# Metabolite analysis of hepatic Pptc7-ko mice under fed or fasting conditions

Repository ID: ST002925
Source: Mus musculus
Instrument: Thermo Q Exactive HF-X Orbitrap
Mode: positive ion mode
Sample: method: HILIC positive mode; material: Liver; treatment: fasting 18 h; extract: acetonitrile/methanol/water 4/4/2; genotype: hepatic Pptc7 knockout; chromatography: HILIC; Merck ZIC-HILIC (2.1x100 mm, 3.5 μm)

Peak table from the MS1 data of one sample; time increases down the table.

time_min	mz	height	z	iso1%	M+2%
7.14	603.5328	8.5e5	-	-	-
7.14	742.5366	4.9e5	-	-	-
7.14	111.5193	3.5e5	-	-	-
7.14	718.5743	3.0e5	-	-	-
7.15	746.5666	2.9e6	1	30	-
7.15	794.5649	1.8e6	-	-	-
7.15	822.5360	1.1e6	1	47	-
7.15	794.5069	1.1e6	-	-	-
7.15	157.1333	8.3e5	-	-	-
7.15	774.5617	7.2e5	1	56	-
7.15	794.0603	6.3e5	-	-	-
7.15	757.2359	5.2e5	-	-	-
7.15	728.5208	4.8e5	-	-	-
7.15	745.5900	4.7e5	-	-	-
7.15	192.1380	4.3e5	-	-	-
7.16	759.9252	1.2e6	-	-	-
7.16	862.5513	1.1e6	1	52	-
7.16	836.5458	9.9e5	1	39	-
7.16	770.0593	8.8e5	-	-	-
7.17	188.0559	8.3e5	-	-	-
7.17	575.5025	6.8e5	-	-	-
7.17	763.7227	6.7e5	-	-	-
7.17	482.4046	3.5e5	-	-	-
7.18	781.0507	2.0e6	1	51	-
7.18	766.5331	1.1e6	1	48	-
7.18	746.6037	7.2e5	-	-	-
7.18	432.2374	3.8e5	-	-	-
7.18	480.2770	3.7e5	-	-	-
7.18	468.3883	3.5e5	-	-	-
7.19	706.5359	1.3e6	1	38	-
7.19	752.5238	1.2e6	1	41	-
7.19	178.0720	1.1e6	-	-	-
7.19	138.0426	9.5e5	-	-	-
7.19	537.1680	4.3e5	-	-	-
7.19	99.0556	4.0e5	-	-	-
7.19	218.2111	3.3e5	-	-	-
7.20	148.0424	1.6e6	-	-	-
7.20	262.1909	9.7e5	-	-	-
7.20	74.0606	8.0e5	-	-	-
7.20	720.5517	6.4e5	-	-	-
7.20	166.1336	4.8e5	-	-	-
7.20	128.1433	4.7e5	-	-	-
7.20	334.2944	4.5e5	-	-	-
7.20	793.0525	4.0e5	-	-	-
7.20	360.2006	3.5e5	-	-	-
7.21	307.0433	4.0e6	1	10	8
7.21	158.1173	3.4e6	1	13	-
7.21	865.5266	2.8e6	1	50	-
7.21	332.0958	2.5e6	1	13	-
7.21	559.1500	7.8e5	-	-	-
7.21	805.0516	5.6e5	1	69	-
7.21	231.2508	5.4e5	-	-	-
7.21	159.0274	3.8e5	-	-	-
7.21	848.5526	3.8e5	-	-	-
7.21	416.2139	3.0e5	-	-	-
7.22	186.1849	3.7e6	1	12	-
7.22	156.1017	1.6e6	1	10	-
7.22	143.1177	1.6e6	1	9	-
7.22	130.0862	1.4e6	-	-	-
7.22	88.1125	1.2e6	-	-	-
7.22	130.1225	1.1e6	-	-	-
7.22	686.4380	8.0e5	-	-	-
7.22	227.1750	7.2e5	-	-	-
7.22	764.5371	5.8e5	1	47	-
7.22	376.0467	5.5e5	-	-	-
7.22	230.1860	5.5e5	-	-	-
7.22	114.0915	4.9e5	-	-	-
7.22	99.0807	4.2e5	-	-	-
7.22	85.0765	4.0e5	-	-	-
7.22	134.0963	3.7e5	-	-	-
7.22	858.5895	3.7e5	-	-	-
7.22	138.1024	3.5e5	-	-	-
7.23	114.0663	1.5e6	-	-	-
7.23	221.1694	8.2e5	2	28	-
7.23	131.0814	8.1e5	-	-	-
7.23	893.5572	6.6e5	1	39	-
7.23	891.5411	5.8e5	1	41	-
7.23	356.1557	4.9e5	-	-	-
7.23	154.0972	4.5e5	-	-	-
7.23	156.1381	4.4e5	-	-	-
7.23	478.2923	4.2e5	-	-	-
7.23	170.0921	3.3e5	-	-	-
7.23	516.2950	3.1e5	-	-	-
7.23	109.0762	3.1e5	-	-	-
7.23	100.0760	3.1e5	-	-	-
7.24	441.3313	1.7e6	1	29	-
7.24	889.5262	1.0e6	-	-	-
7.24	148.1118	9.3e5	-	-	-
7.24	101.0712	5.4e5	-	-	-
7.24	194.1384	2.4e6	-	-	-
7.24	74.0969	1.7e6	-	-	-
7.24	137.1071	1.0e6	-	-	-
7.24	132.1018	9.7e5	-	-	-
7.24	184.1329	7.2e5	-	-	-
7.24	534.3029	6.7e5	-	-	-
7.24	155.1176	6.4e5	-	-	-
7.24	453.1668	5.8e5	-	-	-
7.24	197.1645	5.7e5	-	-	-
7.24	275.2769	5.7e5	-	-	-
7.24	472.3413	5.6e5	-	-	-
7.24	437.1927	5.4e5	-	-	-
7.24	88.0510	5.3e5	-	-	-
7.24	503.2812	4.7e5	-	-	-
7.24	165.1132	3.8e5	-	-	-
7.24	476.2745	3.5e5	-	-	-
7.24	234.0767	3.3e5	-	-	-
7.24	106.0865	3.2e5	-	-	-
7.24	272.2942	3.1e5	-	-	-
7.25	107.9670	2.3e6	-	-	-
7.25	165.1384	2.3e6	1	11	-
7.25	89.0794	1.6e6	-	-	-
7.25	288.2891	1.1e6	-	-	-
7.25	172.1152	6.3e5	-	-	-
7.25	184.1441	4.4e5	-	-	-
7.25	726.4616	4.0e5	-	-	-
7.25	159.1570	3.9e5	-	-	-
7.25	480.3080	3.8e5	-	-	-
7.25	346.3309	3.7e5	-	-	-
7.25	233.9707	3.2e5	-	-	-
7.26	376.2586	2.2e6	1	21	-
7.26	148.9932	1.9e6	-	-	-
7.26	701.4086	8.0e5	-	-	-
7.26	681.4832	6.4e5	-	-	-
7.26	123.9407	6.3e5	-	-	-
7.26	482.3232	5.7e5	-	-	-
7.26	180.1492	5.7e5	-	-	-
7.26	290.2684	5.0e5	-	-	-
7.26	277.9216	4.8e5	-	-	-
7.26	890.5300	4.5e5	-	-	-
7.26	526.2916	4.5e5	-	-	-
7.26	208.9180	3.4e5	-	-	-
7.26	380.2635	3.4e5	-	-	-
7.26	526.4307	3.4e5	-	-	-
7.27	685.4348	1.6e6	-	-	-
7.27	502.2773	1.4e6	-	-	-
7.27	151.1227	7.0e5	-	-	-
7.27	176.1278	6.1e5	-	-	-
7.27	169.1332	5.1e5	-	-	-
7.27	162.1486	4.8e5	-	-	-
7.27	192.9442	4.8e5	-	-	-
7.27	189.9696	3.9e5	-	-	-
7.27	87.0921	3.6e5	-	-	-
7.27	260.1465	3.4e5	-	-	-
7.28	158.1537	3.3e6	-	-	-
7.28	177.1383	1.5e6	-	-	-
7.28	163.1227	3.6e5	-	-	-
7.28	150.0946	3.5e5	-	-	-
7.29	116.1071	4.0e6	-	-	-
7.29	111.0918	2.7e6	1	7	-
7.29	144.1381	2.2e6	1	10	-
7.29	236.1753	1.1e6	1	16	-
7.29	194.1649	5.8e5	-	-	-
7.29	206.1207	3.4e5	-	-	-
7.29	113.1075	3.2e5	-	-	-
7.30	721.5057	3.6e6	1	50	13
7.30	454.2918	1.1e6	-	-	-
7.30	115.0867	1.0e6	-	-	-
7.30	253.2382	9.1e5	-	-	-
7.30	473.2638	6.5e5	-	-	-
7.30	110.0966	6.3e5	-	-	-
7.30	463.3267	5.8e5	-	-	-
7.30	126.1277	3.3e5	-	-	-
7.31	156.1129	2.3e6	1	9	-
7.31	74.0970	2.0e6	-	-	-
7.31	216.1203	2.0e6	-	-	-
7.31	102.0341	5.4e5	-	-	-
7.31	255.2189	4.0e5	-	-	-
7.31	182.1649	3.9e5	-	-	-
7.31	134.1174	3.2e5	-	-	-
7.32	104.1072	2.6e6	-	-	-
7.32	172.0941	1.7e6	-	-	-
7.32	170.1285	6.3e5	-	-	-
7.32	139.1227	5.1e5	-	-	-
7.32	234.1960	3.8e5	-	-	-
7.32	267.0083	3.4e5	-	-	-
7.33	447.3280	9.4e5	-	-	-
7.33	454.3882	5.2e5	1	43	-
7.33	452.3727	5.0e5	-	-	-
7.33	509.4307	3.1e5	-	-	-
7.34	428.3736	1.3e6	-	-	-
7.34	790.5730	9.6e5	1	40	-
7.34	860.6145	9.2e5	1	43	-
7.34	848.6118	6.8e5	-	-	-
7.34	429.3776	6.4e5	-	-	-
7.34	941.5569	5.5e5	-	-	-
7.34	862.6276	4.0e5	-	-	-
7.34	917.5556	3.7e5	-	-	-
7.34	94.0454	3.6e5	-	-	-
7.34	414.2146	3.3e5	-	-	-
7.34	351.0009	3.1e5	-	-	-
7.35	852.5487	1.4e6	1	52	-
7.35	766.5726	1.3e6	1	50	-
7.35	872.5555	1.2e6	1	51	-
7.35	870.5399	1.2e6	-	-	-
7.35	824.6148	1.1e6	1	46	-
7.35	842.5640	9.6e5	1	72	-
7.35	818.6020	8.3e5	1	38	-
7.35	831.0648	5.6e5	-	-	-
7.35	90.0553	4.1e5	-	-	-
7.35	915.5381	3.5e5	-	-	-
